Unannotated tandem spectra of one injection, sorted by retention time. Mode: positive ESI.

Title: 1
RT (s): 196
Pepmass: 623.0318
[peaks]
1) 623.0314,100
2) 540.0059,91
3) 477.9887,34
4) 558.0158,30
5) 475.9938,21
6) 393.9697,20
7) 455.9861,17
8) 415.9712,14
9) 413.9760,12
10) 331.9539,11
11) 541.0076,10
12) 351.9601,9
13) 289.9420,6
14) 457.9835,4
15) 353.9541,4
16) 287.9468,4
END

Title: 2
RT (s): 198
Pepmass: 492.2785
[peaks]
1) 173.1286,100
2) 228.0986,37
3) 201.1218,19
4) 116.0733,15
5) 299.1717,14
6) 174.1306,13
7) 114.0571,12
8) 341.1906,12
9) 133.0504,10
10) 327.1640,10
11) 437.2476,10
12) 324.1687,10
13) 186.1232,9
14) 319.1532,8
15) 169.0995,8
16) 227.1743,8
17) 229.1093,8
18) 282.1422,7
19) 185.0936,7
20) 454.2833,6
21) 262.1194,6
22) 439.1861,5
23) 492.2786,5
24) 342.1992,5
25) 426.2843,5
26) 301.1546,5
27) 120.0823,5
28) 235.1050,5
END

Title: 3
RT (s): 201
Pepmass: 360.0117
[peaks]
1) 216.1223,100
2) 202.1071,57
3) 159.0662,31
4) 217.1267,29
5) 123.1198,19
6) 99.0463,14
7) 203.1095,13
8) 176.0923,13
9) 199.1837,12
10) 324.2187,10
11) 143.0963,10
12) 102.0944,10
13) 120.0826,5
14) 110.0707,5
15) 140.1450,5
16) 145.0505,4
17) 115.0396,4
18) 95.0882,4
END

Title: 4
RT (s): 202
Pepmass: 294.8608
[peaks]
1) 202.1087,100
2) 216.1227,80
3) 123.1195,50
4) 145.0497,41
5) 159.0651,35
6) 293.1268,26
7) 102.0917,23
8) 227.1411,18
9) 293.1725,16
10) 203.1129,12
11) 245.1459,9
12) 124.1242,7
13) 95.0861,7
14) 217.1305,7
15) 146.0565,7
16) 242.1454,6
17) 236.0521,6
18) 165.0557,6
19) 162.0766,5
20) 126.0544,5
21) 160.0574,5
22) 109.1040,5
23) 101.0264,4
24) 145.1031,4
25) 183.1543,4
26) 110.0072,4
27) 123.0826,4
28) 155.1242,4
END

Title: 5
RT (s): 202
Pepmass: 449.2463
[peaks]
1) 447.2576,100
2) 120.0823,16
3) 429.2477,12
4) 207.1118,12
5) 435.2441,8
6) 110.0724,7
7) 231.0833,7
8) 116.0745,6
9) 164.1006,5
10) 430.2473,5
11) 366.1772,5
12) 263.0950,5
13) 185.1235,5
14) 291.1990,5
15) 304.1488,4
16) 274.1314,4
END

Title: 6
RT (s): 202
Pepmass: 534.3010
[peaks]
1) 276.1432,100
2) 133.0499,28
3) 277.1437,19
4) 262.1247,17
5) 116.0726,13
6) 258.1289,10
7) 278.1493,8
8) 263.1328,8
9) 246.1216,7
10) 144.0985,7
11) 259.1391,7
12) 319.1389,5
13) 120.0849,5
14) 220.0601,5
15) 244.1162,5
16) 161.0460,5
17) 166.0828,5
18) 229.1501,5
19) 343.1521,5
20) 309.1599,5
21) 171.0965,4
22) 203.1198,4
23) 281.0919,4
24) 307.1154,4
25) 356.1221,4
26) 428.0490,4
27) 120.9773,4
28) 287.1404,4
END

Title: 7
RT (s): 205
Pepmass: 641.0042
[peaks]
1) 602.0284,100
2) 603.0419,22
3) 639.2916,18
4) 517.9970,9
5) 313.1035,9
6) 159.0761,9
7) 201.1159,8
8) 582.0082,8
9) 262.1317,8
10) 227.1397,8
11) 540.0042,7
12) 310.1340,7
13) 202.1042,7
14) 250.0636,7
15) 341.1903,7
16) 229.1129,7
17) 631.0070,7
18) 435.2513,7
19) 319.1321,7
20) 287.1508,7
21) 383.2541,6
22) 251.1146,6
23) 372.1700,6
24) 110.0721,6
25) 215.1497,6
26) 269.0631,6
27) 307.1710,6
28) 313.1787,6
END

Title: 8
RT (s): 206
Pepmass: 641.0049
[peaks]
1) 602.0231,100
2) 640.9961,37
3) 603.0384,26
4) 540.0011,17
5) 582.0190,17
6) 562.0131,14
7) 333.1426,14
8) 166.0887,13
9) 185.1660,12
10) 126.0927,12
11) 306.1147,12
12) 538.0230,12
13) 203.1365,12
14) 110.0740,11
15) 295.1298,11
16) 528.3238,11
17) 545.2692,11
18) 639.3554,11
19) 356.2146,11
20) 193.1356,11
21) 222.0654,11
22) 133.0486,10
23) 130.1078,10
24) 258.1339,10
25) 159.0857,10
26) 397.1536,9
27) 215.1345,9
28) 319.1425,9
END

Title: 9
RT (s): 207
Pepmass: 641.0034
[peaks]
1) 602.0215,100
2) 603.0366,21
3) 120.0815,14
4) 178.0900,12
5) 186.1107,12
6) 159.0976,11
7) 311.1857,11
8) 381.2170,9
9) 378.1605,9
10) 604.0244,9
11) 185.1006,9
12) 247.1332,9
13) 202.1119,8
14) 541.0157,8
15) 200.1378,8
16) 121.0910,8
17) 214.1203,8
18) 288.0841,8
19) 273.1732,8
20) 215.1352,8
21) 540.0090,8
22) 273.1450,8
23) 401.1350,8
24) 529.2292,7
25) 601.9552,7
26) 303.1486,7
27) 558.3256,7
28) 622.0403,7
END

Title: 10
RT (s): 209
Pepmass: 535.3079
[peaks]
1) 535.3091,100
2) 319.1385,29
3) 517.2935,16
4) 373.2612,13
5) 499.2849,8
6) 276.1418,7
7) 120.0835,4
8) 185.1011,4
9) 309.1296,4
10) 321.1435,4
11) 477.3088,4
12) 375.2703,3
13) 185.1651,3
14) 301.1230,3
15) 299.0779,3
16) 102.0911,3
17) 123.0481,3
18) 225.1199,3
19) 199.0670,3
20) 261.1306,3
21) 200.1529,2
22) 158.0233,2
23) 205.0984,2
24) 187.0961,2
25) 191.1357,2
26) 320.1458,2
27) 347.1351,2
28) 157.0859,2
END

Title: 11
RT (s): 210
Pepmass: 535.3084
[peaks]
1) 535.3057,100
2) 319.1350,39
3) 201.1271,17
4) 185.0989,16
5) 373.2626,15
6) 129.1048,14
7) 276.1471,13
8) 213.1284,12
9) 517.3108,10
10) 120.0825,9
11) 243.1381,9
12) 158.1151,9
13) 223.1022,8
14) 192.0572,7
15) 231.1173,7
16) 240.1415,7
17) 287.2150,7
18) 263.0067,7
19) 363.1628,7
20) 187.0963,7
21) 166.0869,7
22) 187.0685,6
23) 241.0667,6
24) 110.0759,6
25) 335.1870,6
26) 372.0832,6
27) 143.1234,6
28) 199.0782,6
END

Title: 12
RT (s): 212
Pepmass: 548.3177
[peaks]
1) 276.1434,100
2) 285.2027,73
3) 133.0506,32
4) 258.1270,13
5) 286.2086,9
6) 389.2282,9
7) 277.1490,9
8) 110.0733,7
9) 185.0957,6
10) 144.1034,5
END

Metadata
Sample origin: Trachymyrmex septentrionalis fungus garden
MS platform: maXis
Extract: dichloromethane:methanol 2:1
Method: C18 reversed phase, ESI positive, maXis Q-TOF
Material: fungus garden
Dataset: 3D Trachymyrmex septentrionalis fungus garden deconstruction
